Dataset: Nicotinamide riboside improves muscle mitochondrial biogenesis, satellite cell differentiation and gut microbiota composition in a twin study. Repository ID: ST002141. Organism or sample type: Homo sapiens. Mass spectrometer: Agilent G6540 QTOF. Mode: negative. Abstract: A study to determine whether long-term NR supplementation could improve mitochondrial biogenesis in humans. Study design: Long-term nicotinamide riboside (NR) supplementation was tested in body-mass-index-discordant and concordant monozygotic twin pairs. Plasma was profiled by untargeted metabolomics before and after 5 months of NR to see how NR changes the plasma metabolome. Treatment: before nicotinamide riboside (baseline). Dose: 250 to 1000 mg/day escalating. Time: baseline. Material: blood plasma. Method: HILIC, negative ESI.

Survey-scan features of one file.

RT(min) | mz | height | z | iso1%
2.66 | 180.987 | 1.2e3 | - | -
2.66 | 565.000 | 1.1e3 | - | -
2.66 | 288.993 | 1.1e3 | - | -
2.66 | 582.991 | 1.0e3 | - | -
2.66 | 412.989 | 9.0e2 | - | -
2.67 | 466.997 | 9.9e2 | - | -
2.67 | 336.995 | 9.5e2 | - | -
2.67 | 248.961 | 9.0e2 | - | -
2.67 | 683.003 | 8.8e2 | - | -
2.68 | 600.999 | 1.1e3 | - | -
2.68 | 547.000 | 9.7e2 | - | -
2.69 | 584.999 | 1.0e3 | - | -
2.69 | 570.997 | 1.0e3 | - | -
2.69 | 674.996 | 9.9e2 | - | -
2.69 | 534.996 | 9.5e2 | - | -
2.69 | 384.997 | 8.6e2 | - | -
2.69 | 610.995 | 8.3e2 | - | -
2.70 | 560.996 | 9.3e2 | - | -
2.70 | 370.991 | 9.3e2 | - | -
2.70 | 322.993 | 9.0e2 | - | -
2.70 | 394.988 | 8.8e2 | - | -
2.70 | 428.997 | 8.5e2 | - | -
2.70 | 622.997 | 8.4e2 | - | -
2.71 | 350.988 | 1.2e3 | - | -
2.71 | 514.998 | 1.1e3 | - | -
2.71 | 596.996 | 1.1e3 | - | -
2.71 | 652.995 | 1.0e3 | - | -
2.71 | 670.991 | 9.8e2 | - | -
2.71 | 472.994 | 8.4e2 | - | -
2.72 | 602.994 | 9.3e2 | - | -
2.72 | 451.000 | 9.0e2 | - | -
2.72 | 334.986 | 8.6e2 | - | -
2.72 | 701.003 | 8.5e2 | - | -
2.73 | 661.005 | 9.5e2 | - | -
2.73 | 460.999 | 8.5e2 | - | -
2.73 | 807.010 | 8.5e2 | - | -
2.74 | 619.003 | 1.1e3 | - | -
2.74 | 637.000 | 9.7e2 | - | -
2.74 | 502.997 | 9.6e2 | - | -
2.74 | 386.995 | 8.5e2 | - | -
2.74 | 604.996 | 8.5e2 | - | -
2.75 | 572.996 | 1.1e3 | - | -
2.75 | 342.989 | 1.0e3 | - | -
2.75 | 577.000 | 1.0e3 | - | -
2.75 | 546.994 | 8.9e2 | - | -
2.76 | 508.994 | 1.1e3 | - | -
2.76 | 259.000 | 9.2e2 | - | -
2.76 | 719.002 | 9.1e2 | - | -
2.76 | 346.996 | 8.6e2 | - | -
2.76 | 510.998 | 8.5e2 | - | -
2.77 | 583.000 | 1.0e3 | - | -
2.77 | 722.998 | 8.5e2 | - | -
2.77 | 306.994 | 8.4e2 | - | -
2.78 | 316.992 | 1.2e3 | - | -
2.78 | 482.998 | 1.0e3 | - | -
2.78 | 286.987 | 9.7e2 | - | -
2.78 | 366.996 | 9.7e2 | - | -
2.78 | 414.999 | 9.6e2 | - | -
2.78 | 314.989 | 9.4e2 | - | -
2.78 | 558.997 | 8.7e2 | - | -
2.78 | 256.989 | 8.5e2 | - | -
2.79 | 226.994 | 1.3e3 | - | -
2.79 | 376.989 | 1.2e3 | - | -
2.79 | 440.995 | 1.1e3 | - | -
2.79 | 300.993 | 1.1e3 | - | -
2.79 | 292.986 | 9.2e2 | - | -
2.79 | 624.998 | 9.1e2 | - | -
2.79 | 626.998 | 8.9e2 | - | -
2.79 | 524.996 | 8.8e2 | - | -
2.79 | 422.994 | 8.6e2 | - | -
2.79 | 576.992 | 8.2e2 | - | -
2.80 | 472.997 | 1.2e3 | - | -
2.80 | 458.992 | 1.2e3 | - | -
2.80 | 250.994 | 1.0e3 | - | -
2.80 | 640.997 | 1.0e3 | - | -
2.80 | 452.993 | 9.5e2 | - | -
2.80 | 569.006 | 8.7e2 | - | -
2.81 | 630.999 | 1.1e3 | - | -
2.81 | 512.993 | 1.0e3 | - | -
2.81 | 446.989 | 1.0e3 | - | -
2.81 | 484.995 | 9.4e2 | - | -
2.81 | 663.002 | 9.1e2 | - | -
2.81 | 416.991 | 9.0e2 | - | -
2.81 | 501.001 | 8.8e2 | - | -
2.81 | 474.995 | 8.5e2 | - | -
2.81 | 597.004 | 8.4e2 | - | -
2.82 | 324.993 | 1.2e3 | - | -
2.82 | 426.988 | 1.1e3 | - | -
2.82 | 362.991 | 1.1e3 | - | -
2.82 | 468.997 | 1.0e3 | - | -
2.82 | 542.997 | 9.4e2 | - | -
2.82 | 568.996 | 8.9e2 | - | -
2.82 | 764.995 | 8.8e2 | - | -
2.82 | 642.996 | 8.6e2 | - | -
2.82 | 923.004 | 8.3e2 | - | -
2.83 | 613.001 | 1.1e3 | - | -
2.83 | 454.995 | 1.0e3 | - | -
2.83 | 606.994 | 8.3e2 | - | -
2.84 | 304.991 | 9.8e2 | - | -
2.84 | 378.995 | 9.7e2 | - | -
2.84 | 412.994 | 9.5e2 | - | -
2.84 | 334.994 | 9.4e2 | - | -
2.84 | 302.989 | 9.3e2 | - | -
2.84 | 614.990 | 8.4e2 | - | -
2.84 | 478.993 | 8.3e2 | - | -
2.85 | 368.988 | 1.1e3 | - | -
2.85 | 396.995 | 1.0e3 | - | -
2.85 | 533.002 | 9.1e2 | - | -
2.85 | 538.997 | 9.1e2 | - | -
2.85 | 500.993 | 8.9e2 | - | -
2.85 | 706.998 | 8.6e2 | - | -
2.85 | 410.992 | 8.5e2 | - | -
2.85 | 530.999 | 8.2e2 | - | -
2.86 | 322.995 | 9.5e2 | - | -
2.86 | 404.997 | 8.9e2 | - | -
2.87 | 550.998 | 1.2e3 | - | -
2.87 | 338.994 | 1.0e3 | - | -
2.87 | 346.992 | 9.6e2 | - | -
2.87 | 424.986 | 9.2e2 | - | -
2.87 | 562.997 | 9.0e2 | - | -
2.87 | 581.006 | 8.6e2 | 1 | 41
2.88 | 552.992 | 1.2e3 | - | -
2.88 | 294.987 | 1.2e3 | - | -
2.88 | 406.992 | 1.0e3 | - | -
2.88 | 487.002 | 8.6e2 | - | -
2.88 | 689.004 | 8.5e2 | - | -
2.88 | 727.000 | 8.4e2 | - | -
2.89 | 344.981 | 1.1e3 | - | -
2.89 | 548.993 | 8.9e2 | - | -
2.90 | 528.998 | 1.0e3 | - | -
2.90 | 300.996 | 9.8e2 | - | -
2.90 | 364.996 | 9.8e2 | - | -
2.90 | 498.994 | 9.1e2 | - | -
2.90 | 446.999 | 8.6e2 | - | -
2.90 | 602.988 | 8.3e2 | - | -
2.90 | 741.004 | 8.2e2 | - | -
2.91 | 664.998 | 9.6e2 | - | -
2.91 | 280.985 | 8.7e2 | - | -
2.92 | 432.996 | 1.3e3 | - | -
2.92 | 623.001 | 9.3e2 | - | -
2.92 | 228.991 | 9.2e2 | - | -
2.92 | 462.993 | 8.5e2 | - | -
2.92 | 448.994 | 8.5e2 | - | -
2.93 | 544.998 | 1.0e3 | - | -
2.93 | 372.993 | 1.0e3 | - | -
2.93 | 582.992 | 1.0e3 | - | -
2.93 | 787.001 | 9.5e2 | - | -
2.93 | 291.005 | 9.1e2 | - | -
2.93 | 366.991 | 8.3e2 | - | -
2.93 | 460.992 | 8.3e2 | - | -
2.93 | 783.000 | 8.2e2 | - | -
2.94 | 394.984 | 1.1e3 | - | -
2.94 | 456.994 | 9.5e2 | - | -
2.94 | 805.003 | 8.5e2 | - | -
2.94 | 866.998 | 8.5e2 | - | -
2.95 | 555.002 | 1.0e3 | - | -
2.95 | 781.002 | 9.8e2 | - | -
2.95 | 306.997 | 9.5e2 | - | -
2.95 | 566.996 | 8.9e2 | - | -
2.96 | 621.000 | 1.1e3 | - | -
2.96 | 384.993 | 1.0e3 | - | -
2.96 | 346.996 | 9.8e2 | - | -
2.96 | 615.001 | 9.1e2 | - | -
2.96 | 704.997 | 9.0e2 | - | -
2.96 | 763.001 | 8.5e2 | - | -
2.96 | 703.001 | 8.2e2 | - | -
2.97 | 669.001 | 1.0e3 | - | -
2.97 | 478.993 | 1.0e3 | - | -
2.97 | 540.990 | 9.1e2 | - | -
2.97 | 653.000 | 8.9e2 | - | -
2.97 | 574.994 | 8.2e2 | - | -
2.98 | 490.996 | 1.2e3 | - | -
2.98 | 422.999 | 1.1e3 | - | -
2.98 | 474.995 | 1.1e3 | - | -
2.98 | 534.993 | 9.8e2 | - | -
2.98 | 428.994 | 9.7e2 | - | -
2.98 | 316.993 | 9.6e2 | - | -
2.98 | 556.997 | 9.3e2 | - | -
2.99 | 314.992 | 1.2e3 | - | -
2.99 | 426.991 | 1.1e3 | - | -
2.99 | 468.993 | 1.0e3 | - | -
2.99 | 751.007 | 9.9e2 | - | -
2.99 | 438.998 | 9.8e2 | - | -
2.99 | 436.995 | 9.6e2 | - | -
2.99 | 512.996 | 9.3e2 | - | -
2.99 | 370.997 | 9.1e2 | - | -
2.99 | 610.994 | 8.7e2 | - | -
3.00 | 300.993 | 1.3e3 | - | -
3.00 | 482.994 | 1.1e3 | - | -
3.00 | 546.997 | 9.7e2 | - | -
3.00 | 679.002 | 9.4e2 | - | -
3.00 | 537.003 | 8.8e2 | - | -
3.00 | 677.003 | 8.8e2 | - | -
3.00 | 250.995 | 8.3e2 | - | -
3.01 | 450.994 | 1.1e3 | - | -
3.01 | 338.993 | 1.0e3 | - | -
3.01 | 454.999 | 9.4e2 | - | -
3.01 | 558.997 | 8.6e2 | - | -
3.01 | 180.973 | 8.4e2 | - | -
3.02 | 476.994 | 9.3e2 | - | -
3.02 | 492.996 | 9.1e2 | - | -
3.02 | 380.990 | 9.1e2 | - | -
3.02 | 672.995 | 8.8e2 | - | -
3.02 | 384.997 | 8.4e2 | - | -
3.03 | 635.001 | 1.0e3 | - | -
3.03 | 258.999 | 1.0e3 | - | -
3.03 | 554.998 | 1.0e3 | - | -
3.03 | 697.001 | 9.3e2 | - | -
3.03 | 552.997 | 9.0e2 | - | -
3.03 | 524.997 | 8.2e2 | - | -
3.04 | 600.995 | 1.0e3 | - | -
3.04 | 336.988 | 9.4e2 | - | -
3.04 | 342.990 | 8.8e2 | - | -
3.04 | 638.994 | 8.6e2 | - | -
3.04 | 821.005 | 8.4e2 | - | -
3.04 | 226.996 | 8.2e2 | - | -
3.06 | 522.999 | 1.2e3 | - | -
3.06 | 528.264 | 1.2e3 | - | -
3.06 | 416.996 | 1.1e3 | - | -
3.06 | 535.002 | 1.1e3 | - | -
3.06 | 596.998 | 1.0e3 | - | -
3.06 | 332.998 | 9.8e2 | - | -
3.06 | 298.997 | 9.2e2 | - | -
3.06 | 462.999 | 8.6e2 | - | -
3.06 | 674.998 | 8.5e2 | - | -
3.06 | 274.994 | 8.4e2 | - | -
3.07 | 731.001 | 1.1e3 | - | -
3.07 | 470.994 | 1.1e3 | - | -
3.07 | 390.995 | 1.1e3 | - | -
3.07 | 384.989 | 9.9e2 | - | -
3.07 | 362.990 | 9.4e2 | - | -
3.07 | 712.994 | 9.0e2 | - | -
3.07 | 548.999 | 8.9e2 | - | -
3.07 | 420.998 | 8.9e2 | - | -
3.07 | 366.998 | 8.4e2 | - | -
3.08 | 388.990 | 1.2e3 | - | -
3.08 | 341.001 | 1.2e3 | - | -
3.08 | 464.995 | 1.1e3 | - | -
3.08 | 587.002 | 1.0e3 | - | -
3.08 | 594.998 | 1.0e3 | - | -
3.08 | 506.993 | 9.9e2 | - | -
3.08 | 438.992 | 9.8e2 | - | -
3.08 | 520.994 | 9.6e2 | - | -
3.08 | 442.995 | 9.6e2 | - | -
3.08 | 530.995 | 9.5e2 | - | -
3.08 | 644.998 | 9.3e2 | - | -
3.08 | 486.992 | 9.1e2 | - | -
3.08 | 226.993 | 8.3e2 | - | -
3.09 | 396.995 | 1.0e3 | - | -
3.09 | 588.991 | 9.8e2 | - | -
3.09 | 578.998 | 9.5e2 | - | -
3.09 | 682.999 | 9.0e2 | - | -
3.09 | 292.988 | 8.5e2 | - | -
3.09 | 691.000 | 8.3e2 | - | -
3.10 | 244.990 | 1.3e3 | - | -
3.10 | 406.993 | 1.2e3 | - | -
3.10 | 572.997 | 1.2e3 | - | -
3.10 | 534.996 | 1.2e3 | - | -
3.10 | 468.999 | 1.0e3 | - | -
3.10 | 458.989 | 9.5e2 | - | -
3.10 | 386.997 | 9.3e2 | - | -
3.10 | 262.995 | 8.6e2 | - | -
3.10 | 542.994 | 8.4e2 | - | -
3.10 | 532.992 | 8.2e2 | - | -
3.11 | 440.996 | 1.2e3 | - | -
3.11 | 296.998 | 1.2e3 | - | -
3.11 | 619.000 | 1.1e3 | - | -
3.11 | 564.996 | 1.0e3 | - | -
3.11 | 354.993 | 9.8e2 | - | -
3.11 | 496.999 | 9.8e2 | - | -
3.11 | 502.991 | 9.3e2 | - | -
3.11 | 571.000 | 9.2e2 | - | -
3.11 | 719.003 | 8.7e2 | - | -
3.12 | 244.986 | 1.2e3 | - | -
3.13 | 499.000 | 9.2e2 | - | -
3.13 | 353.001 | 9.1e2 | - | -
3.13 | 724.998 | 8.3e2 | - | -
3.14 | 196.947 | 1.2e3 | - | -
3.14 | 306.997 | 1.1e3 | - | -
3.14 | 428.999 | 8.7e2 | - | -
3.17 | 1140.492 | 9.1e2 | - | -
3.19 | 466.805 | 9.3e2 | - | -
3.20 | 1306.413 | 9.8e2 | 1 | 67
3.20 | 1390.378 | 9.2e2 | 1 | 65
3.21 | 969.576 | 8.6e2 | - | -
3.22 | 298.881 | 1.2e3 | - | -
3.25 | 120.928 | 8.8e2 | - | -
3.25 | 530.994 | 8.8e2 | - | -
3.26 | 466.990 | 9.4e2 | - | -
3.26 | 340.998 | 8.7e2 | - | -
3.27 | 492.994 | 1.0e3 | - | -
3.27 | 314.995 | 8.4e2 | - | -
3.27 | 386.991 | 8.2e2 | - | -
3.28 | 384.995 | 9.3e2 | - | -
3.28 | 1000.081 | 9.2e2 | - | -
3.28 | 455.004 | 8.8e2 | - | -
3.28 | 304.984 | 8.3e2 | - | -
3.29 | 372.993 | 8.9e2 | - | -
3.29 | 630.423 | 8.8e2 | - | -
3.36 | 508.996 | 1.2e3 | - | -
3.36 | 559.000 | 1.1e3 | - | -
3.36 | 276.990 | 1.0e3 | - | -
3.36 | 307.000 | 8.7e2 | - | -
3.37 | 582.998 | 1.2e3 | - | -
3.37 | 646.998 | 1.2e3 | - | -
3.37 | 576.996 | 1.2e3 | - | -
3.37 | 274.992 | 1.1e3 | - | -
3.37 | 256.767 | 1.1e3 | - | -
3.37 | 424.999 | 1.0e3 | - | -
3.37 | 260.762 | 9.8e2 | - | -
3.37 | 610.996 | 9.6e2 | - | -
3.37 | 410.988 | 9.3e2 | - | -
3.37 | 480.993 | 9.1e2 | - | -
3.37 | 755.007 | 9.1e2 | - | -
3.37 | 280.985 | 9.0e2 | - | -
3.37 | 590.989 | 9.0e2 | - | -
3.37 | 708.351 | 8.3e2 | - | -
3.37 | 687.004 | 8.2e2 | - | -
3.38 | 302.992 | 1.3e3 | - | -
3.38 | 635.000 | 1.2e3 | - | -
3.38 | 468.999 | 1.2e3 | - | -
3.38 | 504.997 | 1.2e3 | - | -
3.38 | 600.998 | 1.1e3 | - | -
3.38 | 567.002 | 1.1e3 | - | -
3.38 | 613.001 | 1.1e3 | - | -
3.38 | 284.998 | 1.1e3 | - | -
3.38 | 695.001 | 1.1e3 | - | -
3.38 | 482.996 | 1.1e3 | - | -
3.38 | 480.562 | 1.1e3 | - | -
3.38 | 486.996 | 1.0e3 | - | -
3.38 | 494.995 | 1.0e3 | - | -
3.38 | 526.997 | 1.0e3 | - | -
3.38 | 528.998 | 1.0e3 | - | -
3.38 | 330.988 | 1.0e3 | - | -
3.38 | 955.973 | 1.0e3 | - | -
3.38 | 296.999 | 9.8e2 | - | -
3.38 | 619.011 | 9.7e2 | - | -
3.38 | 252.993 | 9.6e2 | - | -
3.38 | 438.988 | 9.4e2 | - | -
3.38 | 709.000 | 9.2e2 | - | -
3.38 | 568.993 | 9.1e2 | - | -
3.38 | 445.001 | 9.1e2 | - | -
3.38 | 254.989 | 8.6e2 | - | -
3.38 | 819.008 | 8.5e2 | - | -
3.38 | 584.992 | 8.5e2 | - | -
3.38 | 877.013 | 8.4e2 | - | -
3.38 | 336.987 | 8.4e2 | - | -
3.39 | 484.994 | 1.2e3 | - | -
3.39 | 624.998 | 1.1e3 | - | -
3.39 | 322.994 | 1.1e3 | - | -
3.39 | 715.002 | 1.0e3 | - | -
3.39 | 482.558 | 1.0e3 | - | -
3.39 | 462.998 | 1.0e3 | - | -
3.39 | 799.009 | 1.0e3 | - | -
3.39 | 639.002 | 9.9e2 | - | -
3.39 | 370.998 | 9.7e2 | - | -
3.39 | 869.007 | 9.6e2 | - | -
3.39 | 605.004 | 9.4e2 | - | -
3.39 | 713.003 | 9.3e2 | - | -
3.39 | 685.004 | 9.3e2 | - | -
3.39 | 632.422 | 9.1e2 | - | -
3.39 | 794.997 | 8.8e2 | - | -
3.39 | 410.994 | 8.8e2 | - | -
3.39 | 676.999 | 8.7e2 | - | -
3.39 | 585.001 | 8.7e2 | - | -
3.39 | 182.834 | 8.6e2 | - | -
3.39 | 791.004 | 8.4e2 | - | -
3.39 | 748.997 | 8.4e2 | - | -
3.39 | 545.003 | 8.3e2 | - | -
3.39 | 506.993 | 8.3e2 | - | -
3.39 | 290.988 | 8.2e2 | - | -
3.39 | 777.006 | 8.1e2 | - | -
3.40 | 399.000 | 1.2e3 | - | -
3.40 | 330.700 | 1.2e3 | - | -
3.40 | 706.353 | 1.1e3 | - | -
3.40 | 466.994 | 1.1e3 | - | -
3.40 | 412.993 | 1.1e3 | - | -
3.40 | 402.997 | 1.0e3 | - | -
3.40 | 304.993 | 1.0e3 | - | -
3.40 | 691.001 | 9.6e2 | - | -
3.40 | 536.999 | 9.5e2 | - | -
3.40 | 484.556 | 9.5e2 | - | -
3.40 | 655.003 | 9.3e2 | - | -
3.40 | 406.629 | 9.3e2 | - | -
3.40 | 672.999 | 8.6e2 | - | -
3.40 | 609.001 | 8.3e2 | - | -
3.40 | 706.997 | 8.3e2 | - | -
3.40 | 286.994 | 8.2e2 | - | -
3.41 | 450.993 | 1.3e3 | - | -
3.41 | 530.998 | 1.2e3 | - | -
3.41 | 394.992 | 1.2e3 | - | -
3.41 | 476.997 | 1.1e3 | - | -
3.41 | 548.998 | 1.1e3 | - | -
3.41 | 430.995 | 1.1e3 | - | -
3.41 | 512.996 | 1.1e3 | - | -
3.41 | 517.000 | 1.0e3 | - | -
3.41 | 360.994 | 1.0e3 | - | -
3.41 | 586.997 | 1.0e3 | - | -
3.41 | 1006.080 | 1.0e3 | - | -
3.41 | 641.001 | 1.0e3 | - | -
